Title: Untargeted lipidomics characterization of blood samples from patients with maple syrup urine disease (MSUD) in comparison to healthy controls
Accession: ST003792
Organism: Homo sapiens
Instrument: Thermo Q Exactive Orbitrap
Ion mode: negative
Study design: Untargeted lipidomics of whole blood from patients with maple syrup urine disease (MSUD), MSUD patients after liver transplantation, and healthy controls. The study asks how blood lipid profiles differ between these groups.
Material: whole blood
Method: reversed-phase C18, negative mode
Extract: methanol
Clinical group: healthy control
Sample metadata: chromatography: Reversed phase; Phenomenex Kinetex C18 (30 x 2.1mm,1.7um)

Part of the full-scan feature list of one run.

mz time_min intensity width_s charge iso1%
1150.8791 3.75 3.1e4 4 - -
820.5607 3.75 3.0e4 13 - -
368.3617 3.75 3.0e4 58 - -
395.3895 3.76 6.5e4 53 - -
787.6743 3.76 6.5e4 18 - -
766.7296 3.76 6.0e4 2 - -
295.2070 3.76 3.1e4 10 - -
423.4212 3.76 2.8e4 7 - -
729.6263 3.76 2.5e4 5 - -
325.3111 3.76 2.4e4 3 - -
371.1242 3.76 2.0e4 3 - -
860.6610 3.76 3.3e4 2 - -
764.5595 3.76 3.2e4 9 - -
255.2468 3.76 3.2e4 3 - -
461.3337 3.76 3.1e4 8 - -
325.2041 3.76 2.4e4 5 - -
785.6709 3.77 2.3e5 20 - -
716.6135 3.77 2.2e5 11 - -
862.7874 3.77 7.6e4 3 1 52
773.6341 3.77 7.4e4 20 - -
369.1276 3.77 5.8e4 8 - -
383.1438 3.77 5.4e4 8 - -
567.0066 3.77 3.4e4 8 - -
1126.8697 3.77 3.0e4 5 - -
397.1601 3.77 2.7e4 7 - -
450.2969 3.77 2.5e4 6 - -
303.1449 3.77 2.3e4 4 - -
885.5505 3.77 2.2e4 7 - -
665.3565 3.77 2.1e4 3 - -
885.6751 3.77 9.0e4 3 1 64
847.7211 3.77 8.1e4 2 1 75
809.6452 3.77 6.8e4 2 1 66
339.3269 3.77 6.1e4 68 - -
650.1398 3.77 4.0e4 12 - -
498.1708 3.77 2.4e4 5 - -
788.6746 3.77 2.2e4 5 - -
718.6129 3.77 2.2e4 5 - -
835.6593 3.78 1.1e5 3 1 63
403.3252 3.78 2.8e4 9 - -
695.5474 3.78 2.8e4 11 - -
325.1683 3.78 2.4e4 9 - -
366.2701 3.78 2.3e4 9 - -
192.9579 3.78 2.1e4 4 - -
861.6750 3.79 2.3e5 3 1 73
911.6903 3.79 1.1e5 3 1 80
885.7171 3.79 5.2e4 2 - -
396.1464 3.79 5.0e4 9 - -
774.6369 3.79 5.0e4 18 - -
1102.8779 3.79 4.0e4 4 - -
961.7075 3.79 3.4e4 2 - -
822.5743 3.79 2.7e4 5 - -
819.5515 3.79 2.3e4 7 - -
681.5317 3.79 2.2e4 5 - -
887.6904 3.80 3.1e5 2 1 82
786.6735 3.80 1.5e5 16 - -
717.6141 3.80 6.9e4 12 - -
1152.8927 3.80 6.4e4 5 - -
1178.9097 3.80 5.4e4 4 - -
159.9778 3.80 2.7e4 10 - -
937.7059 3.81 1.7e5 2 1 73
911.7356 3.81 1.3e5 3 1 71
961.7516 3.81 9.7e4 3 1 76
964.7247 3.81 8.7e4 2 1 79
963.7194 3.81 6.8e4 3 - -
410.1621 3.81 5.1e4 8 - -
1109.9211 3.81 4.1e4 3 1 90
255.2457 3.81 3.4e4 7 - -
1128.8938 3.81 3.3e4 4 1 88
343.9952 3.81 3.2e4 19 - -
905.6589 3.81 3.0e4 10 - -
325.2014 3.81 2.8e4 54 - -
795.5517 3.81 2.7e4 6 - -
585.3649 3.81 2.5e4 9 - -
299.1592 3.81 2.4e4 7 - -
398.3359 3.81 2.3e4 5 - -
243.8993 3.81 2.0e4 5 - -
837.6757 3.82 1.7e5 2 - -
987.7664 3.82 7.5e4 2 - -
381.3741 3.82 6.2e4 65 - -
392.3088 3.82 3.6e4 12 - -
776.5598 3.82 3.5e4 2 - -
160.9728 3.82 2.6e4 5 - -
673.4819 3.82 2.1e4 7 - -
937.7511 3.82 2.4e5 3 1 69
887.7339 3.82 2.1e5 3 1 64
861.7190 3.82 7.7e4 2 - -
1154.9036 3.82 4.5e4 7 - -
963.7661 3.83 2.4e5 3 1 71
939.7194 3.83 2.2e5 4 1 91
1165.9038 3.83 6.3e4 3 - -
1179.9180 3.83 5.2e4 4 1 107
966.7398 3.84 1.0e5 3 1 68
942.8479 3.84 4.2e4 2 - -
1193.9349 3.84 4.1e4 4 - -
1191.9195 3.84 3.4e4 3 - -
468.2893 3.84 3.0e4 9 - -
1205.9381 3.84 3.0e4 2 - -
989.7815 3.85 6.6e4 3 1 70
255.2465 3.85 4.2e4 11 - -
441.2527 3.85 2.8e4 8 - -
325.2005 3.85 2.2e4 5 - -
865.7068 3.86 3.0e5 3 1 66
965.7816 3.86 2.9e5 3 1 67
146.9648 3.86 2.7e5 11 - -
941.7315 3.86 2.5e5 5 1 77
337.2364 3.86 1.3e5 67 - -
315.1814 3.86 8.3e4 12 - -
968.7536 3.86 7.6e4 4 1 69
863.7350 3.86 6.4e4 3 - -
215.1284 3.86 6.3e4 12 - -
265.9470 3.86 4.3e4 12 - -
212.9788 3.86 4.1e4 69 - -
255.1240 3.86 3.7e4 34 - -
299.2592 3.86 3.7e4 59 - -
281.1871 3.86 3.6e4 18 - -
665.3558 3.86 3.4e4 50 - -
271.1917 3.86 3.3e4 10 - -
294.1828 3.86 2.8e4 10 - -
343.1768 3.86 2.1e4 7 - -
889.7503 3.87 3.0e5 5 1 57
173.0446 3.87 1.8e5 12 - -
257.1031 3.87 1.5e5 15 - -
187.0604 3.87 1.4e5 11 - -
467.2868 3.87 1.0e5 13 - -
227.0923 3.87 7.3e4 19 - -
185.0811 3.87 7.2e4 21 - -
443.2424 3.87 6.7e4 16 - -
407.2657 3.87 6.1e4 13 - -
166.0864 3.87 6.0e4 31 - -
173.1174 3.87 5.6e4 14 - -
927.7660 3.87 4.9e4 3 - -
153.0910 3.87 4.6e4 23 - -
187.1332 3.87 4.3e4 12 - -
226.1446 3.87 4.0e4 20 - -
189.0761 3.87 4.0e4 9 - -
431.2286 3.87 3.9e4 22 - -
470.2613 3.87 3.8e4 7 - -
375.1665 3.87 3.5e4 14 - -
131.0700 3.87 3.3e4 6 - -
275.1502 3.87 3.2e4 10 - -
245.0666 3.87 3.1e4 6 - -
355.2858 3.87 3.1e4 53 - -
313.1918 3.87 3.0e4 7 - -
381.1044 3.87 3.0e4 5 - -
247.0824 3.87 2.8e4 5 - -
283.2807 3.87 2.4e4 11 - -
443.3016 3.87 2.4e4 5 - -
944.7532 3.88 1.7e5 4 1 65
944.8642 3.88 9.7e4 3 1 67
1181.9342 3.88 8.5e4 3 - -
991.7964 3.88 7.5e4 3 1 68
1167.9184 3.88 6.0e4 5 - -
221.0664 3.88 5.2e4 36 - -
1196.9555 3.88 4.6e4 5 - -
275.0546 3.88 4.5e4 11 - -
261.0670 3.88 4.2e4 9 - -
714.5086 3.88 3.0e4 28 - -
1130.9084 3.88 2.8e4 5 - -
373.1870 3.88 2.5e4 15 - -
763.5893 3.88 2.2e4 5 - -
970.8807 3.89 8.5e4 3 1 67
879.7239 3.89 6.2e4 2 - -
970.7697 3.89 3.5e4 5 - -
215.1648 3.89 3.0e4 19 - -
239.0775 3.90 2.9e5 9 - -
287.9944 3.90 2.5e5 36 - -
201.0762 3.90 2.2e5 12 - -
213.1492 3.90 2.0e5 33 - -
187.0968 3.90 1.9e5 9 - -
143.0702 3.90 1.7e5 14 - -
245.1029 3.90 1.5e5 12 - -
159.0652 3.90 1.4e5 11 - -
288.0308 3.90 1.3e5 15 - -
212.1287 3.90 1.2e5 13 - -
263.9499 3.90 1.2e5 13 - -
201.1126 3.90 1.1e5 11 - -
267.1716 3.90 1.1e5 15 - -
273.0981 3.90 1.0e5 24 - -
241.1081 3.90 9.7e4 14 - -
273.1347 3.90 7.8e4 17 - -
929.7803 3.90 7.6e4 4 1 70
166.8342 3.90 7.5e4 9 - -
229.1079 3.90 6.8e4 15 - -
271.1188 3.90 6.6e4 17 - -
257.1393 3.90 6.6e4 13 - -
211.9287 3.90 6.5e4 12 - -
217.1077 3.90 6.5e4 12 - -
229.1443 3.90 6.4e4 12 - -
183.1019 3.90 6.4e4 65 - -
287.1139 3.90 6.3e4 12 - -
171.0654 3.90 5.7e4 9 - -
243.0874 3.90 5.5e4 12 - -
211.1335 3.90 5.3e4 67 - -
371.2442 3.90 5.0e4 14 - -
225.1131 3.90 5.0e4 29 - -
281.1245 3.90 4.9e4 16 - -
211.0972 3.90 4.7e4 17 - -
245.1393 3.90 4.7e4 12 - -
236.9920 3.90 4.6e4 29 - -
259.0822 3.90 4.6e4 17 - -
